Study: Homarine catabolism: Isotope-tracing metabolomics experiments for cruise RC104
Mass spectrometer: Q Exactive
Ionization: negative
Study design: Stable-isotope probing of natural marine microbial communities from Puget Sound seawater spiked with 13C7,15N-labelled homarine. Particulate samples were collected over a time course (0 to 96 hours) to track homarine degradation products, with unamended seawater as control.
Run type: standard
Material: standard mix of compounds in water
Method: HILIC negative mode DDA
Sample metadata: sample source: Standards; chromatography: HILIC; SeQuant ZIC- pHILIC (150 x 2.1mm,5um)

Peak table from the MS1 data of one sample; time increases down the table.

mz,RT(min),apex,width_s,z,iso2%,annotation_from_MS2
125.0168,11.38,5.3e5,16,1,4,
61.0007,11.38,1.1e5,11,-,-,
228.0808,11.38,1.0e5,18,-,-,
61.9871,11.40,1.6e6,11,-,-,
146.0449,11.45,4.7e5,23,-,-,C5H8NO4-
95.9789,11.45,1.5e5,110,-,-,
61.0004,11.45,1.0e5,20,-,-,
96.9762,11.47,1.1e5,101,-,-,
188.0557,11.49,1.7e6,23,1,1,N-acetyl-dl-glutamic acid; C7H11NO5 [M-H]-
61.0167,11.49,2.0e5,6,-,-,
92.0241,11.49,1.1e5,10,-,-,
134.9595,11.49,9.1e4,154,1,18,
145.0509,11.49,9.1e4,5,-,-,
61.0169,11.50,9.3e4,7,-,-,
128.0342,11.50,8.5e4,23,-,-,
346.0557,11.53,3.0e5,19,-,-,C10H13N5O7P-
662.1022,11.53,2.8e5,20,1,8,
214.0810,11.53,1.2e5,14,-,-,
141.0004,11.53,6.9e4,21,-,-,
61.0168,11.57,1.7e5,5,-,-,
61.0007,11.59,1.1e5,10,-,-,
61.9871,11.61,1.5e6,9,-,-,
88.0391,11.66,2.7e5,29,-,-,
225.0989,11.69,5.2e5,24,1,-,Carnosine; C9H14N4O3 [M-H]-
61.0168,11.69,1.1e5,13,-,-,
145.0509,11.73,1.1e5,4,-,-,
136.0506,11.73,7.8e4,14,-,-,
152.0014,11.76,3.2e5,21,1,-,
61.9871,11.78,1.5e6,5,-,-,
107.0351,11.78,3.4e5,14,-,-,
75.9933,11.78,3.0e5,100,-,-,
145.0510,11.78,1.3e5,4,-,-,
214.0805,11.78,1.2e5,11,-,-,
131.0353,11.78,7.3e4,9,-,-,
134.0349,11.78,7.0e4,14,-,-,
107.0432,11.78,7.0e4,13,-,-,
61.9871,11.85,1.4e6,5,-,-,
134.9808,11.85,2.0e5,93,-,-,
61.1149,11.85,8.7e4,24,-,-,
141.0004,11.85,7.6e4,16,-,-,
